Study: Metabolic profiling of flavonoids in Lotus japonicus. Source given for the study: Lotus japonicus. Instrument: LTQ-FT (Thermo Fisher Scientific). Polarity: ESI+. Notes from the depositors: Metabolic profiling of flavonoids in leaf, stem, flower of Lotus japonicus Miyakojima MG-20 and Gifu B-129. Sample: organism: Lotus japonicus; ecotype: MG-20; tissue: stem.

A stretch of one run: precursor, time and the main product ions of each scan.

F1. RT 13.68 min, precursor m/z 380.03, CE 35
strong (>30%): 310.96 311.96
medium (5-30%): 231.97 310.01 312.98 359.88

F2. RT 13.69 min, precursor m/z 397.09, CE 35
strong (>30%): 210.11
medium (5-30%): 292.03 335.97 379.94

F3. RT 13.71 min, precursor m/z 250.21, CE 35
strong (>30%): 115.01 173.05
medium (5-30%): 100.99 117.00 174.14 174.98 231.04

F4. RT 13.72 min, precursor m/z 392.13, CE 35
strong (>30%): 148.97 278.91
medium (5-30%): 150.04 166.98 204.92 230.10 260.61 284.95 328.86 372.97

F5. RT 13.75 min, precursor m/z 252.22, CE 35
strong (>30%): 189.95 207.07
medium (5-30%): 206.24 208.10 233.99
weak (<5%): 175.00 191.15

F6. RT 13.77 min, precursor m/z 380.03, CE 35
strong (>30%): 310.99 311.94
medium (5-30%): 249.05 309.97 312.96

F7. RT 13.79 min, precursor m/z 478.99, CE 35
strong (>30%): 437.94
medium (5-30%): 438.92 455.62
weak (<5%): 454.84

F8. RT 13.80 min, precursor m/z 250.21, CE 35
strong (>30%): 114.94 173.02
medium (5-30%): 101.01 117.10 174.00 174.89 231.07

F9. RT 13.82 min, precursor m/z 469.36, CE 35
strong (>30%): 235.20 321.05 351.05 424.05 425.13 428.78 451.03 452.09
medium (5-30%): 352.27 432.91

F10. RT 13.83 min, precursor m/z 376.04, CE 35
strong (>30%): 307.92
medium (5-30%): 308.91

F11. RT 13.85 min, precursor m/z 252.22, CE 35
strong (>30%): 207.10
medium (5-30%): 190.02 208.09 233.94

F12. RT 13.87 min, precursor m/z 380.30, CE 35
strong (>30%): 249.07 310.98 311.99
medium (5-30%): 250.14 309.95 313.00
weak (<5%): 173.09

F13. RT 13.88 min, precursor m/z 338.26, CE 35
strong (>30%): 132.12 207.13
medium (5-30%): 133.18 151.16 176.25 208.17 297.04

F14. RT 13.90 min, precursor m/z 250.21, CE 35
strong (>30%): 114.97 172.99
medium (5-30%): 100.94 117.05 174.06 175.08 230.85

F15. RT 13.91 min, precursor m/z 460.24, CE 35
strong (>30%): 268.10 313.15 331.17 442.22
medium (5-30%): 286.17 314.23 332.21 385.21 403.23 443.35

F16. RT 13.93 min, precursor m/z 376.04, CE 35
strong (>30%): 307.94
medium (5-30%): 308.91

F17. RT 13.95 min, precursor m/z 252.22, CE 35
strong (>30%): 207.10
medium (5-30%): 190.04 208.12
weak (<5%): 175.01

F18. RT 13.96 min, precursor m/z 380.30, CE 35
strong (>30%): 249.03 310.94 311.90
medium (5-30%): 309.97 312.92
weak (<5%): 250.17

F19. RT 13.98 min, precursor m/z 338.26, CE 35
strong (>30%): 132.11 207.07
medium (5-30%): 133.14 176.08 208.15 291.14 293.07 297.06
weak (<5%): 158.13

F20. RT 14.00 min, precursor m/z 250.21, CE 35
strong (>30%): 114.93 173.04
medium (5-30%): 100.99 117.02 174.04 175.06 230.99
weak (<5%): 116.17

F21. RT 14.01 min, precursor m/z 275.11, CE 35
strong (>30%): 229.10 233.08 257.00 257.87
medium (5-30%): 234.98 245.90 246.76 254.16 256.10 264.94

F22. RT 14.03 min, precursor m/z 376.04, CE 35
strong (>30%): 307.93
medium (5-30%): 308.91

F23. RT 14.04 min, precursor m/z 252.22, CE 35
strong (>30%): 207.09
medium (5-30%): 175.16 189.99 208.19
weak (<5%): 162.92

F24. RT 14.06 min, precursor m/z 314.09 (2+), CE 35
strong (>30%): 130.11 249.58 305.54 369.09 498.11
medium (5-30%): 240.74 250.26 276.69 282.60 499.15

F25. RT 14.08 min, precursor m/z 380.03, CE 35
strong (>30%): 310.95 311.94
medium (5-30%): 249.10 309.98 312.88

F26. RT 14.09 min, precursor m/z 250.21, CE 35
strong (>30%): 114.96 173.02
medium (5-30%): 101.03 117.08 174.12 175.11 230.86

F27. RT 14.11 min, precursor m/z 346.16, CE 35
strong (>30%): 231.11
medium (5-30%): 232.11 285.14

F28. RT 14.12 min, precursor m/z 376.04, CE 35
strong (>30%): 307.93
medium (5-30%): 308.96

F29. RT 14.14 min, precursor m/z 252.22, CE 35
strong (>30%): 207.09
medium (5-30%): 163.04 190.01 208.11
weak (<5%): 175.13

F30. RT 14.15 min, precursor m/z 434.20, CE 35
strong (>30%): 182.10
medium (5-30%): 136.09 165.06

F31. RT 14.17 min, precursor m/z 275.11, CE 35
strong (>30%): 185.22 229.11 233.18 234.38 235.16 253.19 256.03 257.16 258.29 267.41

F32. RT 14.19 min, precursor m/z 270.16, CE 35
strong (>30%): 252.94

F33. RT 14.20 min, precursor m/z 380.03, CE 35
strong (>30%): 311.00 311.99
medium (5-30%): 310.01 313.02

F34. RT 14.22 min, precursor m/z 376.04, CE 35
strong (>30%): 307.93
medium (5-30%): 308.89

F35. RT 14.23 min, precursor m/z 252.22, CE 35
strong (>30%): 207.07
medium (5-30%): 144.94 162.83 175.03 208.09

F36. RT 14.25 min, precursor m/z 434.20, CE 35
strong (>30%): 182.08
medium (5-30%): 136.14 165.06 270.07

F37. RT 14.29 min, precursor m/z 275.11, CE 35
strong (>30%): 185.10 209.91 229.10 233.15 253.75 256.12 257.05 258.08
medium (5-30%): 203.02 232.04

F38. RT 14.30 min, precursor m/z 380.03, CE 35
strong (>30%): 310.95 311.91
medium (5-30%): 309.90 312.94

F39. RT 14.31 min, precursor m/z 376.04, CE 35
strong (>30%): 307.95
medium (5-30%): 308.92

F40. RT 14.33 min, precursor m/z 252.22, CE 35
strong (>30%): 207.08
medium (5-30%): 190.08 208.11

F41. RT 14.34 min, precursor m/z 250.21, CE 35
strong (>30%): 114.98 172.96
medium (5-30%): 100.96 117.05 174.08 174.93

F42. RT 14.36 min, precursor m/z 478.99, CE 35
strong (>30%): 437.93
medium (5-30%): 438.98 455.65

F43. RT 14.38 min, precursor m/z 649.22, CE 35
strong (>30%): 284.87 306.98 325.08 326.76 342.93 364.92 456.79 458.87 516.81 630.99

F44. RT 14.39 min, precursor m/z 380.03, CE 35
strong (>30%): 311.11 311.99
medium (5-30%): 309.95 312.98

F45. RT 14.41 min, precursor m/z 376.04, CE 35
strong (>30%): 307.92
medium (5-30%): 308.94

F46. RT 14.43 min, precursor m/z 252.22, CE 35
strong (>30%): 207.07
medium (5-30%): 208.19
weak (<5%): 189.99

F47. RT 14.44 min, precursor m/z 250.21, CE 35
strong (>30%): 114.95 172.99
medium (5-30%): 116.96 174.03 175.02 231.07

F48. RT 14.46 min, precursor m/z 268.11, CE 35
strong (>30%): 136.04
medium (5-30%): 137.01 250.00

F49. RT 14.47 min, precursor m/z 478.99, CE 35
strong (>30%): 437.90
medium (5-30%): 438.98 455.58

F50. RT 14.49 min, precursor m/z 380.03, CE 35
strong (>30%): 310.95 311.91
medium (5-30%): 309.97 312.92

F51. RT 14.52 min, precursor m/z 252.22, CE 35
strong (>30%): 207.12
medium (5-30%): 208.17
weak (<5%): 235.13

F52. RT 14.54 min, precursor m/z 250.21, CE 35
strong (>30%): 114.96 172.98
medium (5-30%): 100.95 117.01 173.95 174.97
weak (<5%): 230.98

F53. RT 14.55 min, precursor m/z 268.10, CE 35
strong (>30%): 136.12
medium (5-30%): 137.12

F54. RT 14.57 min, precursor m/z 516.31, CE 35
strong (>30%): 268.12
weak (<5%): 473.86

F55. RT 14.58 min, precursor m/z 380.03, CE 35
strong (>30%): 311.03 311.99
medium (5-30%): 309.98 313.07

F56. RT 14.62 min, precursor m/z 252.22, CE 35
strong (>30%): 207.03
medium (5-30%): 174.99 208.09
weak (<5%): 189.94

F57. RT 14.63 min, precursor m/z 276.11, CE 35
strong (>30%): 96.01 257.88
medium (5-30%): 96.98 114.05 234.11 234.96 236.00 256.95 259.03

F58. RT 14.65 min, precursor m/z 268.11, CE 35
strong (>30%): 136.07
medium (5-30%): 137.08 249.99

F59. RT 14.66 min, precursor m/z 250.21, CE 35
strong (>30%): 114.99 173.02
medium (5-30%): 117.04 174.05 175.08 231.02
weak (<5%): 100.99

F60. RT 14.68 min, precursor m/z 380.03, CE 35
strong (>30%): 311.03 311.98
medium (5-30%): 310.05 313.01
